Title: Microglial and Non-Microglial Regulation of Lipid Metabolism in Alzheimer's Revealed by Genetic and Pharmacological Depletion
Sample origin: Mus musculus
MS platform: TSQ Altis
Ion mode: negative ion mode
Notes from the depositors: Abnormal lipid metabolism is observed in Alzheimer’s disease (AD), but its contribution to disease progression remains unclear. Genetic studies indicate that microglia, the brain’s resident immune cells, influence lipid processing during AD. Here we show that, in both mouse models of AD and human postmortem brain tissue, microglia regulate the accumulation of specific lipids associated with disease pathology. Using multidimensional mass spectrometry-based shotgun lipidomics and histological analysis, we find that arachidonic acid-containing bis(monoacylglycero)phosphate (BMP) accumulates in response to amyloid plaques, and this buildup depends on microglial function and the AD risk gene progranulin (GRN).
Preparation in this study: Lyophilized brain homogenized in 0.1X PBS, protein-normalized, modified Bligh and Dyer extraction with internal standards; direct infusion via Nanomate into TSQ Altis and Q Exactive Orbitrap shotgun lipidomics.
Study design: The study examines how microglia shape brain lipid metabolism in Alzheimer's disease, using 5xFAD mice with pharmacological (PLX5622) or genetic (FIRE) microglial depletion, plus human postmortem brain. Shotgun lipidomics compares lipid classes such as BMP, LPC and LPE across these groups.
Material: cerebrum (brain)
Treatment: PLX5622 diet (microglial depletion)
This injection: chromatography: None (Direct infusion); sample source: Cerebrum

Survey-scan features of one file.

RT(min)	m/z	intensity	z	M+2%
0.03	587.0	1.3e4	-	-
0.05	521.0	2.0e4	-	-
0.05	576.2	1.7e4	-	-
0.05	928.2	1.7e4	-	-
0.05	777.7	1.5e4	-	-
0.05	843.1	1.3e4	-	-
0.05	569.0	1.3e4	-	-
0.05	696.1	1.1e4	-	-
0.05	650.3	8.4e3	-	-
0.07	989.6	1.7e4	-	-
0.07	851.7	1.4e4	-	-
0.07	914.3	1.3e4	-	-
0.07	936.3	1.2e4	-	-
0.07	759.2	1.2e4	-	-
0.07	648.5	1.1e4	-	-
0.07	530.0	8.9e3	-	-
0.07	971.9	8.2e3	-	-
0.08	793.5	2.1e4	-	-
0.08	853.7	1.8e4	-	-
0.08	900.4	1.5e4	-	-
0.08	716.3	1.5e4	-	-
0.08	580.2	1.3e4	-	-
0.08	828.1	1.3e4	-	-
0.08	592.0	1.1e4	-	-
0.08	500.3	9.9e3	-	-
0.08	610.3	9.0e3	-	-
0.08	654.3	7.7e3	-	-
0.08	623.2	5.7e3	-	-
0.08	859.8	5.4e3	-	-
0.10	786.9	2.4e4	-	-
0.10	764.9	1.8e4	-	-
0.10	999.5	1.7e4	-	-
0.10	616.2	1.6e4	-	-
0.10	740.2	1.4e4	-	-
0.10	707.5	1.2e4	-	-
0.10	977.3	1.1e4	-	-
0.10	694.5	1.1e4	-	-
0.10	688.8	1.0e4	-	-
0.10	897.8	1.0e4	-	-
0.10	631.9	9.5e3	-	-
0.10	943.5	8.4e3	-	-
0.10	718.4	7.1e3	-	-
0.10	935.5	7.0e3	-	-
0.12	884.9	3.7e4	-	-
0.12	501.1	2.0e4	1	-
0.12	913.2	1.8e4	-	-
0.12	817.1	1.8e4	-	-
0.12	972.5	1.7e4	1	-
0.12	893.8	1.6e4	-	-
0.12	867.8	1.4e4	-	-
0.12	891.3	1.3e4	-	-
0.12	952.0	1.1e4	1	-
0.12	990.5	1.1e4	-	-
0.12	652.5	1.1e4	-	-
0.12	559.2	8.7e3	-	-
0.12	607.5	7.9e3	-	-
0.12	518.0	6.0e3	-	-
0.13	779.6	2.1e4	-	-
0.13	754.0	2.0e4	-	-
0.13	985.2	1.8e4	-	-
0.13	922.6	1.4e4	-	-
0.13	961.4	1.3e4	-	-
0.13	524.9	1.3e4	-	-
0.13	850.2	1.3e4	-	-
0.13	983.6	1.2e4	-	-
0.13	666.1	1.1e4	-	-
0.13	520.1	8.9e3	-	-
0.13	980.1	7.3e3	-	-
0.15	837.1	3.0e4	-	-
0.15	781.0	2.0e4	-	-
0.15	530.7	1.5e4	-	-
0.15	763.7	1.4e4	-	-
0.15	997.6	1.2e4	-	-
0.15	628.0	1.0e4	-	-
0.15	609.8	1.0e4	-	-
0.15	620.3	8.7e3	-	-
0.15	676.0	6.0e3	-	-
0.17	789.0	2.3e4	-	-
0.17	763.3	1.8e4	-	-
0.17	936.1	9.8e3	-	-
0.17	916.5	9.4e3	-	-
0.17	871.5	9.3e3	-	-
0.17	515.1	9.1e3	-	-
0.18	908.9	2.3e4	-	-
0.18	769.8	1.9e4	-	-
0.18	947.8	1.6e4	-	-
0.18	655.0	1.6e4	-	-
0.18	674.4	1.5e4	-	-
0.18	745.7	1.5e4	-	-
0.18	876.0	1.5e4	-	-
0.18	755.8	1.2e4	-	-
0.18	595.9	1.0e4	-	-
0.18	620.0	9.8e3	-	-
0.18	592.7	8.4e3	-	-
0.18	802.8	8.3e3	-	-
0.18	570.4	8.1e3	-	-
0.18	842.0	7.9e3	-	-
0.20	889.2	3.5e4	-	-
0.20	927.6	2.5e4	-	-
0.20	930.8	2.5e4	-	-
0.20	954.7	2.0e4	-	-
0.20	901.2	1.7e4	-	-
0.20	924.6	1.6e4	-	-
0.20	682.4	1.5e4	-	-
0.20	814.6	1.5e4	-	-
0.20	957.2	1.4e4	-	-
0.20	852.3	1.3e4	-	-
0.20	640.2	1.1e4	-	-
0.20	603.3	9.3e3	-	-
0.20	986.3	9.3e3	-	-
0.20	643.9	9.2e3	-	-
0.20	606.9	6.6e3	-	-
0.22	845.5	3.0e4	-	-
0.22	691.9	2.0e4	-	-
0.22	958.3	1.7e4	-	-
0.22	918.0	1.4e4	-	-
0.22	623.8	1.4e4	-	-
0.22	975.2	1.2e4	-	-
0.22	771.4	1.2e4	-	-
0.23	810.9	4.0e4	-	-
0.23	681.7	3.1e4	-	-
0.23	736.9	2.5e4	-	-
0.23	757.2	1.6e4	-	-
0.23	665.4	1.4e4	-	-
0.23	866.9	1.3e4	-	-
0.23	960.0	1.3e4	-	-
0.23	523.6	1.2e4	-	-
0.23	590.2	7.9e3	-	-
0.23	715.9	6.1e3	-	-
0.25	884.2	2.6e4	-	-
0.25	529.6	2.3e4	-	-
0.25	732.9	2.3e4	-	-
0.25	977.9	2.2e4	-	-
0.25	774.3	1.8e4	-	-
0.25	688.5	1.4e4	-	-
0.25	651.1	1.2e4	-	-
0.25	627.6	1.2e4	-	-
0.25	672.1	1.2e4	-	-
0.27	887.7	2.8e4	-	-
0.27	943.6	2.3e4	-	-
0.27	907.0	2.2e4	-	-
0.27	723.7	2.1e4	-	-
0.27	929.4	2.1e4	-	-
0.27	797.9	2.0e4	-	-
0.27	838.4	1.9e4	-	-
0.27	917.2	1.7e4	-	-
0.27	903.5	1.7e4	-	-
0.27	581.2	1.5e4	-	-
0.27	580.5	1.5e4	-	-
0.27	507.1	1.4e4	-	-
0.27	527.6	1.4e4	-	-
0.27	618.7	1.2e4	-	-
0.27	536.0	1.1e4	-	-
0.28	940.5	2.5e4	1	-
0.28	741.4	2.2e4	-	-
0.28	813.6	2.1e4	-	-
0.28	982.4	2.0e4	-	-
0.28	713.1	1.7e4	-	-
0.28	613.0	1.6e4	-	-
0.28	597.9	1.6e4	-	-
0.28	541.0	1.3e4	-	-
0.28	509.0	1.2e4	-	-
0.28	607.8	1.1e4	-	-
0.28	816.3	1.1e4	-	-
0.28	502.3	1.1e4	-	-
0.28	599.8	7.0e3	-	-
0.30	601.4	3.2e4	-	-
0.30	795.4	3.1e4	-	-
0.30	900.5	2.9e4	-	-
0.30	771.8	2.1e4	-	-
0.30	528.7	1.8e4	-	-
0.30	787.2	1.8e4	-	-
0.30	648.8	1.6e4	-	-
0.30	916.3	1.5e4	-	-
0.30	807.4	1.5e4	-	-
0.30	578.3	1.3e4	-	-
0.30	652.6	1.3e4	-	-
0.32	882.6	3.5e4	-	-
0.32	978.5	2.9e4	-	-
0.32	921.4	2.9e4	-	-
0.32	995.4	2.6e4	-	-
0.32	818.8	2.2e4	-	-
0.32	720.3	2.1e4	-	-
0.32	873.6	1.9e4	-	-
0.32	575.0	1.9e4	-	-
0.32	683.6	1.8e4	-	-
0.32	753.0	1.8e4	-	-
0.32	702.1	1.6e4	-	-
0.32	959.3	1.5e4	-	-
0.32	689.6	1.4e4	-	-
0.32	781.8	1.3e4	-	-
0.32	509.6	1.1e4	-	-
0.33	750.5	4.1e4	1	-
0.33	843.0	4.0e4	1	-
0.33	894.7	2.7e4	-	-
0.33	955.0	2.4e4	1	-
0.33	902.9	2.4e4	-	-
0.33	910.8	2.3e4	-	-
0.33	881.0	2.3e4	-	-
0.33	929.6	2.2e4	-	-
0.33	577.2	1.9e4	-	-
0.33	663.1	1.6e4	-	-
0.33	628.3	1.6e4	-	-
0.33	541.5	1.5e4	-	-
0.33	659.6	1.5e4	-	-
0.33	563.3	1.3e4	-	-
0.33	504.5	1.1e4	-	-
0.33	706.1	9.3e3	-	-
0.35	891.2	3.5e4	-	-
0.35	801.3	3.2e4	-	-
0.35	797.2	2.8e4	-	-
0.35	925.2	2.7e4	-	-
0.35	998.6	2.5e4	-	-
0.35	981.7	2.2e4	-	-
0.35	589.3	2.1e4	-	-
0.35	670.2	2.1e4	-	-
0.35	503.2	2.0e4	-	-
0.35	644.3	1.9e4	-	-
0.35	932.9	1.9e4	1	-
0.35	637.3	1.9e4	-	-
0.35	735.6	1.9e4	-	-
0.35	663.5	1.9e4	1	-
0.35	912.6	1.8e4	-	-
0.35	718.7	1.8e4	-	-
0.35	864.3	1.8e4	-	-
0.35	649.2	1.7e4	1	-
0.35	681.3	1.7e4	-	-
0.35	522.3	1.6e4	-	-
0.35	717.8	1.5e4	-	-
0.35	700.7	1.3e4	-	-
0.35	629.5	1.2e4	-	-
0.35	576.2	1.2e4	-	-
0.35	874.2	1.2e4	-	-
0.35	696.7	1.1e4	-	-
0.35	740.0	8.8e3	-	-
0.37	953.4	3.2e4	-	-
0.37	800.4	3.1e4	-	-
0.37	693.7	3.0e4	-	-
0.37	950.4	3.0e4	-	-
0.37	839.5	2.9e4	-	-
0.37	803.4	2.9e4	1	-
0.37	874.8	2.7e4	-	-
0.37	688.3	2.4e4	-	-
0.37	756.7	2.3e4	-	-
0.37	595.3	2.3e4	-	-
0.37	694.4	2.2e4	1	-
0.37	597.2	2.2e4	-	-
0.37	555.2	2.2e4	-	-
0.37	680.8	2.2e4	-	-
0.37	993.6	2.1e4	-	-
0.37	972.5	1.9e4	-	-
0.37	524.1	1.9e4	-	-
0.37	922.3	1.9e4	-	-
0.37	559.5	1.7e4	-	-
0.37	548.7	1.3e4	-	-
0.38	965.4	3.9e4	-	-
0.38	758.8	3.6e4	-	-
0.38	735.2	3.3e4	-	-
0.38	563.5	3.2e4	-	-
0.38	569.3	3.1e4	-	-
0.38	669.4	2.8e4	-	-
0.38	964.4	2.6e4	-	-
0.38	651.4	2.6e4	-	-
0.38	730.5	2.6e4	-	-
0.38	828.6	2.6e4	1	-
0.38	510.3	2.5e4	-	-
0.38	867.4	2.4e4	-	-
0.38	877.9	2.2e4	-	-
0.38	944.1	2.1e4	-	-
0.38	675.9	2.1e4	-	-
0.38	955.6	1.9e4	-	-
0.38	526.2	1.9e4	-	-
0.38	618.0	1.8e4	-	-
0.38	548.2	1.6e4	-	-
0.38	976.0	1.6e4	-	-
0.38	550.2	1.6e4	-	-
0.38	854.1	1.5e4	-	-
0.38	574.2	1.3e4	-	-
0.38	561.8	1.2e4	-	-
0.38	646.7	1.2e4	-	-
0.38	562.5	9.0e3	-	-
0.40	812.6	3.3e4	-	-
0.40	895.1	2.5e4	1	-
0.40	959.6	2.4e4	-	-
0.40	545.4	2.3e4	-	-
0.40	584.5	2.3e4	-	-
0.40	818.2	2.2e4	-	-
0.40	978.2	2.0e4	-	-
0.40	983.9	1.9e4	-	-
0.40	636.2	1.7e4	-	-
0.40	754.0	1.7e4	-	-
0.40	618.4	1.6e4	-	-
0.40	668.4	1.6e4	-	-
0.40	604.7	1.4e4	-	-
0.40	630.8	1.4e4	-	-
0.40	937.9	1.3e4	-	-
0.42	997.5	3.5e4	-	-
0.42	984.5	3.3e4	1	-
0.42	831.1	2.9e4	-	-
0.42	910.5	2.8e4	-	-
0.42	946.4	2.7e4	-	-
0.42	798.5	2.6e4	-	-
0.42	949.5	2.5e4	-	-
0.42	926.9	2.5e4	-	-
0.42	725.4	2.4e4	-	-
0.42	778.1	2.4e4	-	-
0.42	821.3	2.4e4	-	-
0.42	596.4	2.3e4	-	-
0.42	671.3	2.2e4	-	-
0.42	802.3	2.1e4	-	-
0.42	860.3	2.0e4	-	-
0.42	627.5	1.9e4	-	-
0.42	610.1	1.9e4	-	-
0.42	704.8	1.7e4	-	-
0.42	609.5	1.7e4	-	-
0.42	633.7	1.7e4	-	-
0.42	624.1	1.7e4	-	-
0.42	916.7	1.3e4	-	-
0.43	913.2	4.3e4	-	-
0.43	799.3	3.4e4	-	-
0.43	961.3	3.3e4	1	-
0.43	947.2	3.3e4	-	-
0.43	746.9	2.8e4	-	-
0.43	561.2	2.5e4	-	-
0.43	575.3	2.5e4	-	-
0.43	938.5	2.5e4	-	-
0.43	654.4	2.4e4	-	-
0.43	696.2	2.3e4	-	-
0.43	719.3	2.2e4	-	-
0.43	602.4	2.1e4	-	-
0.43	564.7	2.0e4	-	-
0.43	924.4	2.0e4	-	-
0.43	660.5	1.9e4	-	-
0.43	958.1	1.9e4	-	-
0.43	716.3	1.8e4	-	-
0.43	615.2	1.8e4	-	-
0.43	665.9	1.8e4	-	-
0.43	974.6	1.7e4	-	-
0.43	972.9	1.6e4	-	-
0.43	626.2	1.3e4	-	-
0.43	772.0	1.2e4	-	-
0.45	824.6	3.8e4	-	-
0.45	882.4	3.5e4	-	-
0.45	841.3	3.4e4	-	-
0.45	817.5	3.0e4	-	-
0.45	902.6	3.0e4	-	-
0.45	963.3	2.9e4	-	-
0.45	976.4	2.8e4	-	-
0.45	717.2	2.8e4	-	-
0.45	967.2	2.8e4	-	-
0.45	845.9	2.7e4	-	-
0.45	993.2	2.7e4	-	-
0.45	989.3	2.6e4	-	-
0.45	998.1	2.4e4	-	-
0.45	638.3	2.4e4	-	-
0.45	650.4	2.4e4	-	-
0.45	803.9	2.4e4	-	-
0.45	557.3	2.3e4	-	-
0.45	819.5	2.3e4	-	-
0.45	990.7	2.3e4	-	-
0.45	956.6	2.2e4	-	-
0.45	816.1	2.1e4	-	-
0.45	928.8	2.1e4	-	-
0.45	995.2	2.1e4	-	-
0.45	934.5	1.9e4	-	-
0.45	616.4	1.9e4	-	-
0.45	530.5	1.6e4	-	-
0.45	610.4	1.6e4	-	-
0.45	664.1	1.6e4	-	-
0.45	940.8	1.6e4	-	-
0.45	511.6	1.3e4	-	-
0.47	591.4	3.4e4	-	-
0.47	954.4	3.1e4	-	-
0.47	536.3	2.8e4	-	-
0.47	729.6	2.8e4	-	-
0.47	797.9	2.7e4	-	-
0.47	675.3	2.6e4	-	-
0.47	779.8	2.3e4	-	-
0.47	509.2	2.2e4	-	-
0.47	562.7	2.2e4	-	-
0.47	719.8	2.2e4	-	-
0.47	913.8	2.2e4	-	-
0.47	674.3	2.2e4	-	-
0.47	985.8	2.2e4	-	-
0.47	947.5	2.1e4	-	-
0.47	533.5	2.1e4	-	-
0.47	653.7	1.4e4	-	-
0.47	703.7	1.3e4	-	-
0.47	712.6	1.3e4	-	-
0.48	856.8	3.0e4	-	-
0.48	853.3	3.0e4	-	-
0.48	781.3	3.0e4	1	-
0.48	952.1	2.9e4	1	-
0.48	932.4	2.8e4	-	-
0.48	571.3	2.5e4	-	-
0.48	739.4	2.5e4	-	-
0.48	725.7	2.4e4	-	-
0.48	911.4	2.4e4	-	-
0.48	665.1	2.3e4	-	-
0.48	927.8	2.2e4	-	-
